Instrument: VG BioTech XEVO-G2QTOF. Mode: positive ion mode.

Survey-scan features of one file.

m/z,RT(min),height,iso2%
156.112,1.89,2.9e2,-
193.053,1.89,3.0e2,-
928.001,1.89,3.4e2,-
211.063,1.90,5.0e2,-
229.156,1.90,6.0e2,-
158.965,1.90,5.3e2,-
145.047,1.90,2.9e2,-
123.045,1.91,7.2e2,-
198.041,1.91,7.4e2,-
229.159,1.91,3.5e2,-
145.049,1.92,6.2e2,-
127.039,1.92,5.4e2,-
101.023,1.92,5.3e2,-
137.078,1.92,3.5e2,-
307.082,1.92,7.4e2,-
424.067,1.93,4.8e2,-
450.197,1.93,6.5e2,-
85.030,1.93,5.0e2,-
119.050,1.93,5.0e2,-
163.060,1.93,3.7e2,-
145.051,1.93,5.5e2,-
378.031,1.93,2.9e2,-
166.075,1.93,5.4e2,-
381.048,1.93,4.2e2,-
97.029,1.93,3.1e2,-
291.104,1.93,3.1e2,-
210.062,1.93,6.6e2,-
186.954,1.93,3.1e2,-
101.024,1.93,4.5e2,-
380.046,1.93,3.0e2,-
122.068,1.94,4.1e2,-
166.064,1.94,5.1e2,-
210.069,1.94,3.6e2,-
86.095,1.94,7.4e2,-
333.998,1.94,3.8e2,-
141.961,1.94,3.0e2,-
380.030,1.94,2.9e2,-
307.087,1.95,4.5e2,-
380.039,1.95,2.9e2,-
406.209,1.95,3.4e2,-
